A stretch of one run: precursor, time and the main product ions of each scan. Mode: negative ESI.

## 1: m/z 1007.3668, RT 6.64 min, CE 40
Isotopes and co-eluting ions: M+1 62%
607.1149 34
372.9824 32
219.0817 36
203.0872 998
202.0788 999
202.0547 24
201.0717 516
196.0729 53
179.0463 32
161.9577 27
137.0385 26
96.0095 34
53.0263 26

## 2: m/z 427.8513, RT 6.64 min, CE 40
427.8540 83
313.8219 181
295.8101 77
203.0873 912
202.9774 36
202.0788 999
202.0537 37
201.7906 26
201.0717 472
105.1189 29
78.9591 42

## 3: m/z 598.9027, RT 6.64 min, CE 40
539.8835 57
411.8717 24
376.3568 29
313.8211 44
278.1430 27
203.0872 999
202.0788 954
201.0717 475
147.8448 25
95.8847 27

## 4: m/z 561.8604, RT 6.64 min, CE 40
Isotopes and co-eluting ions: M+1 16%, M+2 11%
561.8621 65
518.8561 63
491.1045 25
398.8989 31
339.1409 26
335.8020 94
294.8108 25
278.0793 25
233.8530 125
203.0872 999
202.9773 36
202.0788 905
201.0714 467
155.8126 23
78.9592 53
63.9678 23

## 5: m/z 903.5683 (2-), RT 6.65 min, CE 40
907.8281 26
882.4825 26
328.8311 27
203.0869 999
202.0788 929
201.0716 513
143.0468 27
128.0358 32
125.2786 25
99.0702 29

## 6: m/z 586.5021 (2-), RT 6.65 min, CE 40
785.0375 30
526.9158 34
415.0592 27
406.9697 41
300.8581 29
235.5515 29
219.0837 33
203.0872 999
202.0788 822
201.0931 47
201.0715 531
158.9261 50
155.6162 26
120.4764 25
101.9415 27
78.9594 80
69.6850 27

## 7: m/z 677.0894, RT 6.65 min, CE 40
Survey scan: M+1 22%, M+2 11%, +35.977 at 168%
677.0930 63
386.9518 25
353.0726 25
328.0601 98
326.0443 109
294.0718 31
236.0652 57
203.0867 999
202.0788 973
201.0711 531
193.0599 31
167.0436 52
150.0176 45

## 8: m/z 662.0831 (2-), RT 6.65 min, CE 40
937.4318 29
655.1085 31
203.0873 999
203.0528 33
202.9785 31
202.0788 923
202.0543 36
201.0717 587

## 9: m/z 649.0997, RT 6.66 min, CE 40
649.0986 124
431.2631 30
366.0087 27
344.0333 70
342.0180 144
310.0414 39
295.0089 30
293.9561 28
252.0401 59
237.0252 30
231.2273 25
203.0870 999
202.0788 863
201.0716 487
183.0183 58
128.0357 26

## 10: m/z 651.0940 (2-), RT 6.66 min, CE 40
1230.6726 30
587.8143 36
496.6444 29
279.0762 27
203.0872 969
202.1029 50
202.0788 999
201.0714 549
156.1726 25
58.0164 24

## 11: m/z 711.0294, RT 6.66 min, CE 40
607.1329 38
543.0684 29
361.9976 83
361.9387 32
343.9355 28
309.9962 371
307.9805 90
232.9541 94
226.9593 84
216.9707 50
211.9473 32
209.9327 79
203.0874 999
202.0788 910
201.0714 530
192.9734 38
184.9329 55
181.9396 30
169.1666 25
115.9111 32

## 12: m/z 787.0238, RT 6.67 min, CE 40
690.0431 76
406.4258 26
326.2674 27
271.8464 24
233.9528 96
219.0818 40
203.0872 999
202.0788 996
201.0716 455
164.0638 24

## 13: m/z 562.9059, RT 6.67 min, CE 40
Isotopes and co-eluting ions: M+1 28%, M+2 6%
544.8967 85
409.8416 36
313.8209 121
295.8116 66
233.8534 71
217.8599 25
203.0870 950
203.0524 33
202.0788 999
201.0714 455
182.9261 27
78.9594 43
73.0447 25

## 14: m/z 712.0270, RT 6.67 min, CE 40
362.9959 102
361.9994 27
310.9980 53
233.9517 124
219.0838 25
203.0870 999
202.9790 29
202.0788 912
201.0716 501
81.0699 25
72.9783 23
65.9616 25

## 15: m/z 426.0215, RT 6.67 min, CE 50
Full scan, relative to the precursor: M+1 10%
426.0237 27
220.2106 24
203.0870 999
202.0788 953
201.0711 570
158.9260 46
134.0476 62
78.9590 169
70.9993 23
59.9369 26

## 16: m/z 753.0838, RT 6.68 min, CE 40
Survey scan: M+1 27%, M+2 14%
655.1029 28
607.1593 33
520.6096 26
219.0810 31
203.0870 999
202.0788 971
201.0715 447
73.0017 29

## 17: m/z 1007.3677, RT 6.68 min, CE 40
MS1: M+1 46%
800.4910 29
203.0869 999
202.0788 964
201.0715 520
170.0341 32

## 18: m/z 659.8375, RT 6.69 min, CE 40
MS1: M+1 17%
628.4210 32
589.4148 27
488.0365 32
203.0872 999
202.9786 27
202.0788 933
201.0715 525
172.9444 26
147.8771 24
139.0434 23

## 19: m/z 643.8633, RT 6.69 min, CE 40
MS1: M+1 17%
579.9691 28
375.7950 58
299.9822 24
261.0710 21
203.0869 999
202.0788 951
202.0419 27
201.0715 458
183.2065 23
154.8545 24
78.9590 26
77.8964 23

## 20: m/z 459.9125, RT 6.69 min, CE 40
459.9137 43
416.9140 32
279.9844 26
233.8537 56
217.8615 34
203.0872 999
202.0788 929
201.0717 540
78.9593 87

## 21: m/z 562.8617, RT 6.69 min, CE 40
544.9003 125
392.7542 27
313.8215 115
295.8108 73
258.2929 25
234.8489 24
233.8541 26
219.0827 38
203.0874 999
203.0520 28
202.9781 38
202.0788 877
201.0713 590
78.9596 46
70.0563 26

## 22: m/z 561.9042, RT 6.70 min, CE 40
518.8607 65
335.8033 106
295.8088 35
294.8107 55
285.6989 27
269.8333 29
233.8542 177
203.0871 999
202.0788 908
201.0714 493
102.9030 25
78.9590 90

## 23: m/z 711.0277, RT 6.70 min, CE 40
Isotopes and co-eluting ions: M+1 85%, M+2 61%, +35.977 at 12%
254.7718 26
234.9483 30
203.0872 999
202.9766 34
202.0788 963
201.0714 513

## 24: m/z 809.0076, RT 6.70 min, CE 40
570.3138 30
531.8698 29
250.8755 28
233.9516 31
221.8448 31
203.0871 999
202.0788 845
201.0714 485

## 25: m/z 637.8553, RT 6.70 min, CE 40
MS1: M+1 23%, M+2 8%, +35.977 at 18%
539.8770 38
420.3053 25
352.8663 24
203.0866 999
202.0788 908
201.0715 415

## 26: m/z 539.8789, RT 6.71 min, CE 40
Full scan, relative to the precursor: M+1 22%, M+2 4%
539.8820 118
521.8696 222
409.8408 32
313.8197 317
295.8094 175
286.8843 28
258.8498 52
251.8642 35
233.8548 77
219.0820 29
203.0867 999
202.0788 901
201.0927 35
201.0713 424
168.2142 22
78.9590 85

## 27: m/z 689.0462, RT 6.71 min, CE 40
384.9790 39
363.0681 24
362.9965 84
233.9526 125
219.0829 39
203.0868 999
202.0788 854
201.0716 459
92.9521 21
81.0181 23

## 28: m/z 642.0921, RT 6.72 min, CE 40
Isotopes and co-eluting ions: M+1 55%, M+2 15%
552.5529 23
484.3970 25
343.6916 22
293.8789 29
248.8041 24
203.0869 999
203.0523 32
202.0788 869
201.0713 519
97.8741 27
94.9974 29

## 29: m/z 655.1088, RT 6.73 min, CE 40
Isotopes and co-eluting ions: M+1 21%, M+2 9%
655.1099 41
203.0868 945
203.0507 36
202.0788 999
201.0714 492
134.1284 23
128.0351 33
80.0224 24
67.0909 27

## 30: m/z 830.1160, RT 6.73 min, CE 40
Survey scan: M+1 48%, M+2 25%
384.4497 25
203.0867 999
202.0788 910
201.0712 476
100.9874 26
52.9335 27

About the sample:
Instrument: Thermo Orbitrap Exploris 120
Run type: pooled QC
Sample: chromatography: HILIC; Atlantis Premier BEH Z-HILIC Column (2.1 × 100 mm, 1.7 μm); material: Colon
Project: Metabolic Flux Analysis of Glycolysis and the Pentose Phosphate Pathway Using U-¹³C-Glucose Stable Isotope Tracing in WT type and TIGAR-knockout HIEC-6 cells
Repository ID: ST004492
